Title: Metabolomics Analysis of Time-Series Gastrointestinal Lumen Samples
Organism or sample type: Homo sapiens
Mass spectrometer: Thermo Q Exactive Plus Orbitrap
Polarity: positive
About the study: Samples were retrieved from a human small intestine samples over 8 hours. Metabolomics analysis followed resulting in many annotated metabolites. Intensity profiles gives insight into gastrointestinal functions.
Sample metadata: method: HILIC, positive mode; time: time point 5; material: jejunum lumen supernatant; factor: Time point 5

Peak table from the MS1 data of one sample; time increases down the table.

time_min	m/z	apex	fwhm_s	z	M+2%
1.54	152.1073	6.3e5	2	-	-
1.54	107.0858	5.5e5	2	-	-
1.54	126.0916	2.7e5	1	-	-
1.54	135.0807	2.6e5	2	-	-
1.54	79.0544	2.4e5	2	-	-
1.54	125.0712	2.0e5	10	-	-
1.54	123.1000	9.9e5	9	1	64
1.55	397.3070	3.3e5	2	-	-
1.55	481.1866	2.5e5	2	-	-
1.55	544.2554	1.8e5	2	-	-
1.56	102.1280	1.4e6	2	-	-
1.56	61.0400	5.7e5	47	-	-
1.56	92.0371	2.7e5	5	-	-
1.57	86.0602	2.2e6	2	-	-
1.57	97.0399	1.4e6	1	-	-
1.57	60.0447	1.3e6	6	-	-
1.57	88.1123	1.0e6	9	-	-
1.57	110.0603	2.8e5	2	-	-
1.57	163.1332	1.1e6	34	-	-
1.57	354.1557	2.1e5	4	-	-
1.57	326.1242	1.9e5	5	-	-
1.58	638.6094	2.5e5	2	1	-
1.59	111.0555	2.5e5	2	-	-
1.60	111.0919	2.6e5	27	-	-
1.60	102.1279	1.4e6	2	-	-
1.60	214.0300	4.2e5	2	-	-
1.60	255.0479	2.0e5	2	-	-
1.61	218.1393	4.2e5	3	-	-
1.61	190.1080	2.5e5	4	-	-
1.61	173.0815	2.4e5	4	-	-
1.61	118.0655	2.5e6	2	-	-
1.62	162.1128	2.5e5	2	-	-
1.62	72.0809	2.3e5	62	-	-
1.64	181.0724	6.6e5	2	-	-
1.64	124.0872	3.9e5	15	-	-
1.64	188.0922	2.6e5	2	-	-
1.64	167.0708	2.3e5	4	-	-
1.64	74.0965	2.0e6	1	-	-
1.64	77.0387	1.6e6	9	-	-
1.64	223.0973	2.5e5	3	-	-
1.65	240.1811	1.6e6	3	1	-
1.65	133.0862	5.5e5	2	1	-
1.65	177.1125	2.7e5	2	-	-
1.65	197.0813	2.0e5	3	-	-
1.66	198.1771	2.1e5	4	-	-
1.67	168.0659	4.8e5	4	-	-
1.67	108.0810	2.6e5	7	-	-
1.68	102.1279	1.4e6	8	-	-
1.68	124.0396	1.9e5	4	-	-
1.68	79.0214	1.8e6	2	-	-
1.69	74.0966	2.1e6	5	-	-
1.69	256.1760	2.0e6	2	1	-
1.69	275.9918	3.1e5	5	-	-
1.70	322.1438	1.8e6	4	1	4
1.70	254.0099	1.3e6	4	1	3
1.70	299.0679	5.8e5	6	1	-
1.70	284.2074	2.2e5	2	-	-
1.71	89.0599	1.5e6	2	-	-
1.71	277.0860	1.4e6	4	1	6
1.71	135.1019	8.7e5	24	-	-
1.71	133.0862	6.6e5	1	-	-
1.71	214.1483	6.2e5	10	-	-
1.71	110.0603	2.5e5	4	-	-
1.71	173.0789	9.5e5	2	-	-
1.71	240.1614	2.4e5	2	-	-
1.72	60.0447	7.5e5	6	-	-
1.72	107.0705	2.5e5	13	-	-
1.73	77.0388	1.6e6	20	-	-
1.73	283.1758	9.9e5	3	1	-
1.73	360.3633	2.8e5	4	-	-
1.74	188.1285	4.4e5	4	-	-
1.74	214.0710	2.9e5	13	-	-
1.74	442.1176	1.9e5	3	-	-
1.75	522.0746	1.7e6	3	1	8
1.75	170.1179	8.8e5	4	1	-
1.75	233.1864	4.9e5	4	-	-
1.75	214.1449	4.6e5	2	-	-
1.76	340.3946	1.1e6	2	1	-
1.76	332.3319	7.6e5	3	1	-
1.76	118.0865	6.1e5	3	-	-
1.78	327.2019	4.5e5	3	-	-
1.78	214.1501	4.0e5	2	-	-
1.79	396.1120	9.9e5	5	1	-
1.79	312.3632	5.5e5	2	1	-
1.79	453.3335	3.6e5	3	-	-
1.81	74.0966	1.9e6	3	-	-
1.81	123.1003	8.7e5	3	-	-
1.81	60.0447	7.9e5	2	-	-
1.81	156.1023	6.8e5	6	1	-
1.81	219.1708	5.3e5	7	1	-
1.81	214.1451	5.1e5	3	-	-
1.81	304.3006	3.6e5	2	-	-
1.81	371.2285	2.9e5	2	-	-
1.81	174.1130	5.2e5	7	-	-
1.81	259.0820	4.0e5	4	1	-
1.81	128.1073	2.8e5	8	-	-
1.83	102.1280	1.5e6	8	-	-
1.83	239.1493	6.3e5	4	1	-
1.83	256.1759	3.6e5	4	-	-
1.83	284.3319	9.6e5	2	1	-
1.86	92.0371	2.9e5	3	-	-
1.87	314.1718	9.0e5	3	1	-
1.87	412.3220	5.8e5	2	1	-
1.87	114.0916	4.5e5	95	-	-
1.87	291.0960	1.9e5	3	-	-
1.88	74.0966	2.0e6	1	-	-
1.88	121.0399	1.8e6	3	1	-
1.88	300.2024	6.7e5	4	1	-
1.88	269.1140	6.2e5	3	1	-
1.88	214.1501	4.3e5	5	-	-
1.88	214.0354	4.2e5	3	-	-
1.88	60.0447	7.5e5	3	-	-
1.89	356.0983	2.9e5	4	-	-
1.89	384.1298	1.9e5	4	-	-
1.89	142.0041	1.8e5	10	-	-
1.90	104.0708	2.8e5	6	-	-
1.91	534.2348	4.3e5	4	1	-
1.91	562.2662	2.8e5	5	1	-
1.91	79.0214	2.0e5	9	-	-
1.92	539.1899	2.5e5	5	-	-
1.93	74.0966	2.1e6	5	-	-
1.93	344.2288	1.2e6	4	1	-
1.93	481.1865	2.2e5	5	1	-
1.93	460.2704	1.8e5	24	-	-
1.93	520.3339	2.4e6	4	1	6
1.93	228.2691	2.4e5	2	-	-
1.93	271.0974	1.9e5	5	-	-
1.94	301.1191	2.1e6	4	1	-
1.94	318.1456	1.3e6	4	1	-
1.94	323.1010	4.9e5	4	1	-
1.95	60.0447	7.6e5	6	-	-
1.95	286.3109	1.9e5	2	-	-
1.95	95.0493	4.3e5	29	1	-
1.96	121.9664	1.5e6	2	-	-
1.97	74.0966	2.1e6	5	1	-
1.97	88.1123	9.4e5	7	-	-
1.97	105.9540	7.6e5	3	-	-
1.97	123.9647	6.0e5	3	-	-
1.97	126.0916	2.4e5	3	-	-
1.97	131.9621	1.8e5	3	-	-
1.98	388.2551	1.6e6	4	1	-
1.98	103.9558	1.6e6	3	-	-
1.98	102.1280	1.4e6	6	-	-
1.98	214.0676	1.8e5	12	-	-
1.99	564.3603	1.3e6	3	1	7
1.99	105.0450	2.1e5	56	-	-
2.01	214.1467	6.0e5	8	-	-
2.01	145.0975	1.8e5	4	-	-
2.02	258.2798	6.8e5	3	1	-
2.03	432.2812	1.5e6	5	1	-
2.03	77.0388	1.5e6	7	1	-
2.04	608.3866	4.8e5	4	-	-
2.04	258.2436	1.9e5	2	-	-
2.05	60.0447	8.8e5	4	-	-
2.05	88.1122	8.6e5	1	-	-
2.06	272.2338	2.8e5	5	-	-
2.08	88.1123	8.3e5	3	-	-
2.08	214.0362	3.6e5	2	-	-
2.09	476.3077	1.1e6	5	1	-
2.09	214.2532	1.9e6	2	1	-
2.09	214.0998	9.9e5	9	1	-
2.09	214.1505	3.9e5	4	-	-
2.10	77.0387	1.7e6	8	1	-
2.10	118.0865	1.8e5	13	-	-
2.11	214.0320	6.1e5	9	-	-
2.11	230.2484	1.8e6	3	1	-
2.11	135.1019	6.3e5	8	-	-
2.11	400.3795	3.8e5	3	1	-
2.12	126.0552	4.7e5	13	-	-
2.12	142.0866	2.3e5	5	-	-
2.13	146.9807	1.9e6	4	1	-
2.13	74.0966	2.0e6	4	-	-
2.13	102.1280	1.4e6	6	-	-
2.13	399.1999	3.2e5	3	1	-
2.14	422.2756	8.8e5	4	1	-
2.14	88.1123	8.3e5	3	-	-
2.14	520.3338	7.6e5	5	1	-
2.14	394.2444	6.7e5	4	1	-
2.16	124.0872	4.3e5	100	-	-
2.16	214.1458	5.9e5	4	-	-
2.17	372.3481	3.9e5	2	1	-
2.17	357.2365	2.4e5	4	2	-
2.19	267.0481	1.9e5	4	-	-
2.20	387.1059	2.8e5	9	-	-
2.21	102.1280	1.4e6	6	-	-
2.22	123.9647	1.9e5	17	-	-
2.22	163.1332	1.1e6	33	-	-
2.22	214.1493	5.2e5	3	-	-
2.22	564.3605	3.5e5	6	1	-
2.22	80.0496	2.8e5	136	-	-
2.23	77.0388	1.6e6	2	-	-
2.23	88.1123	8.9e5	11	-	-
2.23	522.0748	3.6e5	12	-	-
2.23	74.0966	1.9e6	3	-	-
2.23	142.0041	1.8e5	23	-	-
2.25	214.0305	5.6e5	11	-	-
2.25	360.1661	4.3e5	3	1	-
2.25	126.0553	4.2e5	13	-	-
2.25	410.1818	5.0e5	3	1	-
2.26	153.0662	2.4e6	7	1	-
